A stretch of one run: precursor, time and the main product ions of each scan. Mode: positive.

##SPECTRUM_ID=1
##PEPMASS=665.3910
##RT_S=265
# m/z  Intensity
133.090  14
199.131  28
215.128  11
331.191  12
339.264  11
409.224  11
566.324  15
581.305  11
586.338  11
662.388  40
662.883  39
663.363  38
663.417  36
665.393  100
$$$$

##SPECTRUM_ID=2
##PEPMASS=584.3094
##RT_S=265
# m/z  Intensity
133.086  34
177.112  16
187.135  15
199.132  20
201.112  25
215.128  41
245.136  26
564.314  15
581.296  32
581.360  30
581.791  21
582.273  17
582.308  24
584.307  100
$$$$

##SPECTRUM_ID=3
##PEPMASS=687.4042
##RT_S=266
# m/z  Intensity
89.063  14
133.086  20
199.135  15
223.170  14
301.096  14
321.249  13
608.866  12
684.402  36
684.895  31
685.294  14
685.329  18
685.383  23
685.414  34
687.406  100
$$$$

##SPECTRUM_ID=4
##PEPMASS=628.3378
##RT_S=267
# m/z  Intensity
89.058  9
121.075  10
163.033  10
201.112  18
202.115  10
215.128  38
610.340  9
624.852  11
625.032  11
625.285  24
625.324  31
625.858  20
626.344  26
628.338  100
$$$$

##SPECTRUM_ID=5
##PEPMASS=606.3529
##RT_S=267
# m/z  Intensity
89.059  49
101.059  32
133.085  100
139.071  40
201.113  72
215.128  67
245.147  59
415.230  47
549.280  39
588.846  35
603.299  40
603.345  50
603.818  34
604.323  80
$$$$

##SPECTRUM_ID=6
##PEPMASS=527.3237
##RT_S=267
# m/z  Intensity
83.088  5
157.120  6
188.101  6
195.069  5
201.148  6
271.117  8
277.222  5
297.165  5
343.197  6
452.268  5
478.330  6
489.369  5
525.301  22
527.319  100
$$$$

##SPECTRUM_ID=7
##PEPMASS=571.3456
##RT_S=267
# m/z  Intensity
87.043  5
213.116  5
215.129  6
243.120  3
415.234  6
551.318  4
554.851  3
555.311  3
555.347  3
568.305  8
568.384  3
569.279  15
569.805  4
571.343  100
$$$$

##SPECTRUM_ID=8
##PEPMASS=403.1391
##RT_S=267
# m/z  Intensity
115.959  11
219.069  12
296.989  9
329.104  15
341.102  10
348.991  9
355.085  11
357.092  10
373.095  43
374.099  18
387.099  14
388.117  10
401.123  17
403.140  100
$$$$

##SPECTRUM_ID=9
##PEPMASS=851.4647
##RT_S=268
# m/z  Intensity
187.091  4
215.132  6
216.134  8
279.158  4
315.192  4
585.311  4
663.364  4
722.415  4
835.479  4
847.467  6
847.527  7
848.585  5
849.457  7
851.461  100
$$$$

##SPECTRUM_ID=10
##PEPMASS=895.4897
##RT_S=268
# m/z  Intensity
133.084  3
164.061  2
198.117  2
215.125  6
347.203  2
435.228  3
449.245  2
463.236  2
707.379  4
891.540  4
892.518  5
893.477  5
893.536  8
895.489  100
$$$$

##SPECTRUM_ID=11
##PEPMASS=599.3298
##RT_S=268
# m/z  Intensity
87.041  14
133.084  25
187.134  46
215.131  69
216.133  15
221.133  12
579.337  13
596.336  23
596.838  16
597.240  12
597.290  24
597.341  35
597.813  25
599.336  100
$$$$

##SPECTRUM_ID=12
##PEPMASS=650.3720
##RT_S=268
# m/z  Intensity
125.059  45
177.110  68
199.140  37
201.113  53
215.130  99
291.166  39
401.209  42
435.225  38
619.867  47
647.338  95
647.835  42
647.884  42
648.347  100
648.391  97
$$$$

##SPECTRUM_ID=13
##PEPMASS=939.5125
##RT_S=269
# m/z  Intensity
215.130  2
259.155  2
497.232  2
538.322  2
890.265  2
926.497  2
935.470  2
935.567  4
936.485  3
936.558  4
937.461  2
937.537  4
937.574  4
939.512  100
$$$$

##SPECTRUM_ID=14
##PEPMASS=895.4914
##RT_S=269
# m/z  Intensity
177.056  4
215.127  8
270.079  3
280.162  3
339.171  4
347.207  3
472.529  4
513.222  4
891.554  4
892.454  4
892.518  6
893.471  10
893.543  11
895.487  100
$$$$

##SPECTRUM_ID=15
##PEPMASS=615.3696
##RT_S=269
# m/z  Intensity
143.103  5
171.096  5
177.112  5
213.115  5
215.128  15
311.177  5
579.352  5
591.348  6
612.303  12
612.344  10
612.830  5
613.335  21
613.828  11
615.371  100
$$$$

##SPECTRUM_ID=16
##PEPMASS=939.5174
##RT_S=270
# m/z  Intensity
89.057  2
183.123  2
215.127  5
271.150  2
303.182  2
751.402  2
893.455  2
933.097  2
935.561  5
936.509  2
936.556  4
937.485  4
937.552  4
939.513  100
$$$$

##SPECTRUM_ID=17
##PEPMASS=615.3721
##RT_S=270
# m/z  Intensity
187.133  11
215.128  12
229.152  11
239.175  7
259.159  8
267.151  7
413.248  7
459.248  7
515.276  7
612.308  31
612.378  17
613.329  21
613.814  7
615.367  100
$$$$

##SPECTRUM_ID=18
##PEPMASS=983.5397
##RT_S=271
# m/z  Intensity
182.097  2
215.131  4
216.119  2
259.155  2
299.136  2
309.163  2
348.213  2
355.090  2
447.294  3
795.428  3
979.594  6
980.590  3
981.544  5
983.544  100
$$$$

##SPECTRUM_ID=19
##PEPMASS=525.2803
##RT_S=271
# m/z  Intensity
125.097  9
133.084  10
143.101  9
160.989  10
171.101  11
211.089  9
215.127  37
290.182  9
430.250  9
505.280  12
522.276  23
522.769  28
523.277  33
525.275  100
$$$$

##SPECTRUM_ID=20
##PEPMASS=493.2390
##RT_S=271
# m/z  Intensity
99.046  12
135.116  10
169.124  9
175.105  11
199.130  12
215.130  25
236.087  10
303.198  9
304.168  14
477.281  9
490.248  10
491.265  16
491.292  25
493.241  100
$$$$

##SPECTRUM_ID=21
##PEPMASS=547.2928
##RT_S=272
# m/z  Intensity
89.059  8
125.096  7
171.102  8
189.114  11
199.131  8
215.128  38
216.134  9
227.130  7
259.147  6
385.199  5
544.282  17
544.784  25
545.308  24
547.290  100
$$$$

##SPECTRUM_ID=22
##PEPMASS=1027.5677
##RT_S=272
# m/z  Intensity
133.100  2
215.128  7
303.180  4
323.059  3
369.145  2
435.233  2
621.083  2
839.462  2
1023.519  3
1023.618  5
1024.569  4
1024.627  3
1025.621  5
1027.565  100
$$$$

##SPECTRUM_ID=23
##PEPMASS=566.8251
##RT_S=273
# m/z  Intensity
89.058  19
97.100  34
125.094  34
133.080  17
189.113  27
199.135  22
215.129  100
216.132  19
303.177  17
540.322  18
549.814  21
563.373  56
564.318  17
564.374  72
$$$$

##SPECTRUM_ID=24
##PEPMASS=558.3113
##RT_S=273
# m/z  Intensity
87.043  18
125.093  17
189.109  18
199.097  16
213.112  18
215.126  100
277.207  21
539.286  14
549.307  20
555.268  35
555.317  40
556.258  14
556.320  31
558.312  16
$$$$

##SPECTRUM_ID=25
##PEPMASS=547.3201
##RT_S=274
# m/z  Intensity
89.058  23
121.067  20
171.101  20
171.139  19
177.119  22
189.110  16
199.132  19
215.127  100
303.180  22
485.286  16
527.332  21
544.283  32
544.812  18
545.311  59
$$$$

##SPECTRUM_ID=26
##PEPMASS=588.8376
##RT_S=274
# m/z  Intensity
107.083  8
121.078  9
125.094  7
145.083  10
149.094  8
197.114  18
215.128  100
216.130  8
241.145  7
259.156  9
303.182  11
573.337  7
585.332  7
586.335  7
$$$$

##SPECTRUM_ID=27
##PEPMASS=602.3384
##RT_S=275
# m/z  Intensity
89.058  27
125.097  26
133.086  15
171.099  20
189.113  11
205.015  12
215.128  100
263.078  12
540.305  13
593.334  15
599.230  13
599.330  37
600.338  15
600.809  19
$$$$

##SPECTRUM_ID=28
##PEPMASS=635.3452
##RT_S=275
# m/z  Intensity
89.060  8
133.084  10
177.113  5
189.110  7
215.128  51
216.131  8
303.178  4
530.308  5
615.346  9
616.355  5
632.338  34
632.847  20
633.357  24
635.345  100
$$$$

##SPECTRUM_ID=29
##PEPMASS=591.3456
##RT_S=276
# m/z  Intensity
79.053  15
125.098  15
177.110  13
189.108  13
197.118  11
199.128  16
215.127  100
259.155  15
369.223  11
387.240  13
588.303  22
588.810  13
588.842  13
589.324  38
$$$$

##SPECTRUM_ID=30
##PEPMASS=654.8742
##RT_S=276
# m/z  Intensity
121.075  14
125.094  8
189.110  10
197.121  7
215.128  100
216.132  19
259.156  7
347.212  18
389.714  6
651.296  8
651.360  18
652.332  10
652.371  13
653.328  19
$$$$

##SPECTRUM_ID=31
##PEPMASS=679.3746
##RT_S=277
# m/z  Intensity
133.083  9
197.117  5
215.129  64
216.128  11
259.157  9
321.239  8
347.207  6
574.328  5
659.367  6
676.361  23
676.892  27
677.393  36
677.844  5
679.370  100
$$$$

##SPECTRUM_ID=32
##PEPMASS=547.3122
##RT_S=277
# m/z  Intensity
115.072  28
125.094  46
171.099  46
227.129  54
245.140  41
341.201  42
359.203  61
369.223  40
387.235  88
401.217  47
511.286  37
529.304  100
545.283  40
545.343  48
$$$$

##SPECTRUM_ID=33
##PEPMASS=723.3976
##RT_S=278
# m/z  Intensity
125.094  11
177.116  10
189.112  9
199.130  8
215.128  59
216.132  7
259.151  8
303.174  6
719.861  7
720.390  25
720.916  44
721.339  9
721.426  51
723.391  100
$$$$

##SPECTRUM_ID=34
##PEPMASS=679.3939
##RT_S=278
# m/z  Intensity
171.101  12
199.136  14
210.121  11
215.128  100
259.153  13
303.182  19
347.214  14
659.420  10
660.404  11
676.375  28
676.438  12
676.889  29
677.367  35
677.853  15
$$$$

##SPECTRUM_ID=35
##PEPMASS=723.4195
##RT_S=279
# m/z  Intensity
133.085  29
189.109  22
215.129  89
216.131  17
221.139  20
259.146  28
353.237  21
413.216  25
703.441  21
712.892  22
719.415  29
720.417  38
720.907  47
721.393  100
$$$$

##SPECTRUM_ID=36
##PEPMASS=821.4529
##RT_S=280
# m/z  Intensity
207.109  9
215.130  16
216.129  10
262.143  8
397.237  8
703.943  8
708.397  12
816.920  8
817.373  8
817.480  10
818.484  21
819.417  9
819.494  10
821.452  100
$$$$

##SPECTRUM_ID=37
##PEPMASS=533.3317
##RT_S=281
# m/z  Intensity
125.093  58
157.084  42
171.100  44
199.132  30
245.139  45
355.208  51
359.241  29
373.225  75
374.231  35
497.303  54
515.322  100
516.319  38
531.292  35
531.346  33
$$$$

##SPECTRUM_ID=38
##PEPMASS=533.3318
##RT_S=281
# m/z  Intensity
111.077  37
125.095  33
171.100  36
217.145  46
227.129  37
345.229  61
355.212  60
369.227  35
373.227  100
387.237  46
497.306  56
515.322  88
516.326  48
531.300  59
$$$$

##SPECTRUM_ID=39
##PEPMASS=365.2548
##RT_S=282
# m/z  Intensity
81.030  5
119.086  5
123.077  8
171.138  100
172.146  15
211.009  5
231.143  5
253.183  5
277.864  5
301.099  9
310.127  8
320.208  7
328.229  8
329.212  7
$$$$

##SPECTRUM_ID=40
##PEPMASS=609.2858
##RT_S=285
# m/z  Intensity
133.085  9
183.105  7
197.071  7
199.136  8
211.125  6
215.126  10
337.233  7
436.215  7
588.340  7
606.325  11
606.839  11
607.311  26
607.350  12
609.286  100
$$$$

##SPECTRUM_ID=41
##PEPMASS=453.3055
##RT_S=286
# m/z  Intensity
96.039  6
121.072  7
133.088  7
169.118  7
171.138  100
172.141  16
173.144  8
185.086  8
437.251  8
450.337  18
450.376  8
451.272  20
451.342  10
451.378  9
$$$$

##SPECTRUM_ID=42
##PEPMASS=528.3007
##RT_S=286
# m/z  Intensity
121.073  14
143.097  12
171.140  44
172.142  10
177.095  14
177.110  14
199.129  16
215.130  24
441.303  11
517.316  10
525.303  78
525.796  28
526.310  23
528.301  100
$$$$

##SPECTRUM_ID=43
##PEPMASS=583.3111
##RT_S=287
# m/z  Intensity
89.059  4
171.138  3
199.132  8
227.129  3
395.204  16
409.210  4
424.211  3
437.229  3
567.331  4
580.308  5
580.357  4
581.281  4
581.323  12
583.312  100
$$$$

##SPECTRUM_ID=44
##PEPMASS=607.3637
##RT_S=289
# m/z  Intensity
133.084  5
155.105  5
171.137  11
199.133  11
215.126  10
216.133  5
227.128  5
387.231  4
557.341  5
604.356  11
604.832  5
605.331  78
605.837  29
607.368  100
$$$$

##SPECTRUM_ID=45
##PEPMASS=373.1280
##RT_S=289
# m/z  Intensity
98.103  12
169.076  13
175.105  16
183.027  13
271.055  12
297.040  14
297.177  11
325.069  20
328.072  26
343.082  75
355.189  14
358.097  29
371.278  80
373.131  100
$$$$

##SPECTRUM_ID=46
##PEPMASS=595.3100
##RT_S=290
# m/z  Intensity
125.098  6
133.087  6
171.141  6
178.102  4
199.131  9
215.130  8
409.220  4
435.196  5
591.852  4
592.346  13
592.409  11
592.852  5
593.336  12
595.311  100
$$$$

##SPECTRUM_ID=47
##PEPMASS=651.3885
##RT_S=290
# m/z  Intensity
107.082  7
199.134  14
201.112  6
215.128  11
335.217  6
415.229  5
639.895  5
648.363  15
648.844  14
648.883  11
649.363  65
649.430  10
649.859  39
651.390  100
$$$$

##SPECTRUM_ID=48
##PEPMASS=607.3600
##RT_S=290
# m/z  Intensity
133.081  12
172.143  7
177.113  12
199.132  18
215.125  20
323.257  7
581.320  7
587.316  8
604.347  15
604.407  7
604.855  9
605.329  63
605.834  31
607.365  100
$$$$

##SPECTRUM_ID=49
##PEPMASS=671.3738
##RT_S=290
# m/z  Intensity
89.059  21
125.095  20
171.142  18
199.132  68
215.130  21
249.046  14
335.173  13
651.375  14
668.318  17
668.373  37
668.882  21
669.362  33
669.413  27
671.373  100
$$$$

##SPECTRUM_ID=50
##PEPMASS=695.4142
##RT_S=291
# m/z  Intensity
87.048  7
133.085  7
171.139  7
196.096  7
199.133  15
215.131  8
509.227  7
677.410  8
692.358  20
692.494  7
692.913  8
693.388  63
693.893  52
695.420  100
$$$$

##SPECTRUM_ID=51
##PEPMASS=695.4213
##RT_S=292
# m/z  Intensity
89.060  16
125.095  12
166.088  11
184.074  12
199.131  14
201.112  11
215.127  22
233.064  9
691.907  10
692.407  48
692.904  32
693.387  75
693.883  42
695.414  100
$$$$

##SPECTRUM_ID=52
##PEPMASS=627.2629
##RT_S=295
# m/z  Intensity
87.042  8
133.083  8
143.111  8
213.112  8
215.126  13
227.058  11
227.126  11
607.345  8
624.034  100
624.303  26
624.863  10
625.033  12
625.324  39
627.269  40
$$$$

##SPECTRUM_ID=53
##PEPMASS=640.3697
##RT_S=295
# m/z  Intensity
199.132  21
213.109  20
215.125  50
225.042  16
227.127  25
239.165  19
261.043  19
541.313  21
624.340  17
637.314  29
637.359  40
637.439  16
638.350  37
640.370  100
$$$$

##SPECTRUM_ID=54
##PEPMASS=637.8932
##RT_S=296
# m/z  Intensity
137.096  16
195.105  16
199.130  31
201.145  21
215.126  32
227.055  16
227.128  16
451.161  28
634.370  35
634.873  22
635.373  68
635.436  100
635.857  27
636.376  28
$$$$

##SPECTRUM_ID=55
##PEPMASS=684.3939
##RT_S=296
# m/z  Intensity
133.083  17
215.129  20
216.131  18
239.157  13
277.213  13
461.259  11
622.026  11
622.338  11
667.339  11
668.377  11
681.363  46
681.882  23
682.355  30
684.396  100
$$$$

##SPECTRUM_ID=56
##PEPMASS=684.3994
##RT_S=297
# m/z  Intensity
133.084  15
199.131  10
215.128  37
279.151  9
321.242  10
323.257  22
663.382  12
672.387  9
681.346  49
681.455  13
682.343  30
682.435  13
682.883  11
684.399  100
$$$$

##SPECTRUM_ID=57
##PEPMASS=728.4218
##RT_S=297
# m/z  Intensity
89.058  15
197.117  8
199.132  23
215.126  24
233.073  7
239.165  9
629.368  7
645.348  8
725.331  7
725.403  22
725.934  14
726.413  11
726.449  12
728.418  100
$$$$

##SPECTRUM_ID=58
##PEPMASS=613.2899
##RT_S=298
# m/z  Intensity
133.084  27
171.100  17
199.132  14
209.048  24
215.127  20
301.097  25
425.185  53
453.184  19
597.336  23
610.315  30
610.836  25
611.306  45
611.341  59
613.292  100
$$$$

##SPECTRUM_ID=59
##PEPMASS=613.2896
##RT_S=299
# m/z  Intensity
125.094  14
189.113  14
209.047  17
215.130  13
273.146  13
291.195  14
425.187  43
426.190  13
453.174  18
610.342  16
610.837  19
611.305  50
611.344  80
613.288  100
$$$$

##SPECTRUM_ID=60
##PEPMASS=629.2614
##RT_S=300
# m/z  Intensity
187.005  24
227.121  26
243.035  23
261.039  51
299.054  26
317.067  26
469.152  50
613.354  26
618.871  20
626.321  23
626.351  29
627.271  36
627.340  51
629.266  100
$$$$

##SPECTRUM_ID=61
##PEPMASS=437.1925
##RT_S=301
# m/z  Intensity
177.115  3
189.042  3
283.156  3
294.150  3
360.242  3
391.216  3
400.231  3
407.117  3
412.128  6
415.184  3
434.776  4
435.245  5
435.275  15
437.195  100
$$$$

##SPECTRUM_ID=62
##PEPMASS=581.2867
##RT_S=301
# m/z  Intensity
125.096  19
193.119  25
215.125  18
231.061  15
239.141  24
269.142  18
273.107  18
315.187  16
322.244  15
398.311  18
437.216  20
569.784  22
578.322  53
579.352  100
$$$$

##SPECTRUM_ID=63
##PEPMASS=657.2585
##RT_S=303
# m/z  Intensity
225.019  29
227.127  75
228.132  23
243.032  68
261.041  73
262.046  15
413.129  33
469.150  68
470.164  25
471.258  16
641.353  16
655.362  18
655.406  16
657.257  100
$$$$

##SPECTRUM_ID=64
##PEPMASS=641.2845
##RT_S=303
# m/z  Intensity
199.138  12
227.057  33
227.129  69
245.074  21
263.079  15
283.084  13
285.100  10
415.162  14
453.178  58
454.188  12
638.352  17
638.849  11
639.356  20
641.283  100
$$$$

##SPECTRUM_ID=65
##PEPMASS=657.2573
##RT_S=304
# m/z  Intensity
181.126  9
199.133  15
215.128  11
225.017  18
227.128  66
243.033  34
261.041  74
299.060  10
411.137  13
413.122  28
469.152  35
655.339  15
655.397  17
657.258  100
$$$$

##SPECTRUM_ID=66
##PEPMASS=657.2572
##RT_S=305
# m/z  Intensity
117.089  16
133.085  25
215.128  17
225.021  16
227.128  37
243.032  31
261.043  23
317.065  19
413.124  19
469.151  24
654.388  24
654.854  22
655.376  32
657.255  100
$$$$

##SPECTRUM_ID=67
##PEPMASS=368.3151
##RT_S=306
# m/z  Intensity
88.073  41
106.086  59
155.080  12
171.056  9
234.074  10
238.995  13
240.123  9
243.154  11
272.124  9
275.198  11
342.868  9
351.176  14
357.843  13
368.318  100
$$$$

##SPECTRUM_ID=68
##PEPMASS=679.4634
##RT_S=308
# m/z  Intensity
133.088  10
171.106  14
184.076  15
187.131  8
199.135  8
215.130  14
453.242  9
471.263  10
676.377  23
676.877  18
677.391  37
677.450  21
677.858  11
679.461  100
$$$$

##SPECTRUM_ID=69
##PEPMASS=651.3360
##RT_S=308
# m/z  Intensity
199.126  11
213.157  13
215.131  16
239.164  18
321.243  11
323.257  24
349.207  11
647.349  12
648.347  41
648.865  13
649.032  13
649.355  57
649.461  19
651.334  100
$$$$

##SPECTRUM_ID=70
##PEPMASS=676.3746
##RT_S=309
# m/z  Intensity
173.127  16
177.111  26
184.073  13
199.128  20
215.127  100
291.199  12
303.176  26
303.205  12
587.307  13
673.357  12
673.420  25
673.878  27
674.404  26
676.373  64
$$$$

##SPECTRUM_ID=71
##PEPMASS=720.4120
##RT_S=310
# m/z  Intensity
89.053  15
159.115  14
187.134  13
201.140  16
215.123  100
339.253  17
407.239  15
563.307  15
708.377  20
717.349  23
717.402  46
717.914  53
718.352  21
718.425  42
$$$$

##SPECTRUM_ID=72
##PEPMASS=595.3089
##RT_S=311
# m/z  Intensity
89.060  15
123.112  12
199.131  14
323.257  18
407.207  13
419.218  13
545.789  11
591.845  16
592.330  19
592.365  11
592.412  16
592.852  12
593.309  25
595.312  100
$$$$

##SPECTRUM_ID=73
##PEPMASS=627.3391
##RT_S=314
# m/z  Intensity
195.119  12
199.136  12
213.114  19
215.124  15
227.128  20
237.152  12
243.040  12
401.220  14
439.236  34
609.334  14
624.035  100
624.332  35
625.050  15
625.326  38
$$$$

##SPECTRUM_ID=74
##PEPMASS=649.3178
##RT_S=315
# m/z  Intensity
89.058  19
177.108  18
209.158  12
215.132  27
216.129  13
229.143  13
293.145  15
641.368  19
645.427  15
646.359  17
646.422  23
646.876  23
647.354  52
649.318  100
$$$$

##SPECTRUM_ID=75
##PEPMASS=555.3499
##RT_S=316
# m/z  Intensity
89.057  5
149.134  4
151.111  4
197.153  7
205.017  4
227.150  4
317.220  4
425.210  5
465.258  4
552.306  10
552.349  4
553.333  27
553.821  9
555.350  100
$$$$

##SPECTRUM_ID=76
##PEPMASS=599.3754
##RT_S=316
# m/z  Intensity
99.082  9
107.083  8
171.102  11
199.131  14
215.127  8
227.129  9
271.165  8
321.257  9
395.239  9
583.358  8
596.337  22
596.857  10
597.349  16
599.375  100
$$$$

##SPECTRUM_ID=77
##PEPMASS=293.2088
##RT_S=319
# m/z  Intensity
137.133  9
153.130  13
161.134  8
218.975  11
222.124  8
227.988  14
245.124  9
260.217  16
265.221  8
283.174  9
289.680  10
291.172  9
291.204  8
293.211  100
$$$$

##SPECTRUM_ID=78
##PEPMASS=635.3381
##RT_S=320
# m/z  Intensity
97.102  8
133.087  10
177.104  8
177.122  7
215.126  11
249.114  10
317.213  9
475.230  8
615.386  6
632.365  17
632.872  7
633.359  26
633.412  13
635.341  100
$$$$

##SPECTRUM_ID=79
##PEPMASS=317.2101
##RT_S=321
# m/z  Intensity
97.011  11
120.102  18
163.112  11
175.111  13
201.127  10
211.139  10
221.061  11
245.224  11
263.179  10
269.117  16
271.101  10
271.205  16
301.218  10
317.214  100
$$$$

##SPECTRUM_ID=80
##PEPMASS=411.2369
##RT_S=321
# m/z  Intensity
99.044  5
109.106  3
183.146  5
239.033  3
257.221  3
269.143  3
341.116  3
350.726  3
355.270  3
368.162  3
370.752  4
409.218  5
409.310  4
411.233  100
$$$$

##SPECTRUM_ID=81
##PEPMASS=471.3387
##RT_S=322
# m/z  Intensity
137.131  8
211.066  10
285.184  20
351.134  11
355.197  9
387.157  16
405.159  16
425.339  10
428.178  22
453.342  13
468.316  10
469.257  16
469.319  32
471.333  100
$$$$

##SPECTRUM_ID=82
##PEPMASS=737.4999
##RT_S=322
# m/z  Intensity
199.133  13
215.126  13
321.253  15
405.216  12
696.385  12
731.416  17
733.407  15
733.451  13
734.391  20
734.434  20
735.429  48
735.487  20
735.928  14
737.505  100
$$$$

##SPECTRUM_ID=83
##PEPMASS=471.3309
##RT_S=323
# m/z  Intensity
115.055  6
123.087  7
131.068  6
170.109  6
189.163  6
222.271  6
285.183  6
287.171  6
351.132  8
369.141  14
405.164  29
453.346  6
469.318  28
471.328  100
$$$$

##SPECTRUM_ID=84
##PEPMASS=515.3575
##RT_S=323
# m/z  Intensity
145.098  4
167.041  5
180.072  4
227.128  4
245.222  4
263.140  5
281.095  5
410.248  4
418.221  5
499.295  4
512.334  5
513.279  5
513.336  19
515.353  100
$$$$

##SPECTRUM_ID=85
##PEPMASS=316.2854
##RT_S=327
# m/z  Intensity
88.075  34
106.085  22
125.095  10
129.067  11
157.062  10
167.033  8
181.179  12
187.111  39
255.234  26
256.251  12
272.210  9
279.228  15
281.242  13
316.282  100
$$$$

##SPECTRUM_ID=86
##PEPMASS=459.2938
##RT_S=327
# m/z  Intensity
133.090  6
147.120  6
149.095  6
163.077  7
189.128  6
211.110  5
259.165  6
295.156  6
305.202  5
325.170  6
441.340  7
457.258  21
457.314  16
459.293  100
$$$$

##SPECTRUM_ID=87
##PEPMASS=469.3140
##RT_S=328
# m/z  Intensity
97.068  18
97.099  13
175.125  10
325.198  10
325.264  15
347.224  11
353.264  10
395.698  10
397.229  12
466.287  14
467.134  10
467.231  12
467.296  41
469.313  100
$$$$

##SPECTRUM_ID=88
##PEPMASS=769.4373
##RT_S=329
# m/z  Intensity
89.061  19
133.085  19
193.091  15
199.131  22
215.124  31
269.140  16
339.249  16
435.234  22
765.440  17
766.417  21
766.947  28
767.463  100
767.516  34
769.444  47
$$$$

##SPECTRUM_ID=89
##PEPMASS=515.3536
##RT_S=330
# m/z  Intensity
89.061  5
106.053  3
125.099  2
133.062  4
174.052  2
333.099  2
471.901  3
473.161  3
476.384  2
497.848  3
512.342  5
513.275  4
513.340  35
515.355  100
$$$$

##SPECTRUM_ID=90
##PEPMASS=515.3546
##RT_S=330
# m/z  Intensity
100.040  2
127.111  2
177.128  2
233.085  1
319.232  2
370.192  2
469.281  2
469.755  2
477.248  2
479.335  2
512.339  3
513.281  2
513.344  21
515.355  100
$$$$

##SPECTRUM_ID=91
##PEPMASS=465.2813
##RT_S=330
# m/z  Intensity
83.038  7
163.110  7
325.279  14
367.302  7
401.150  7
417.130  7
435.152  19
440.153  28
447.339  7
449.280  7
458.157  13
463.218  7
463.274  7
465.279  100
$$$$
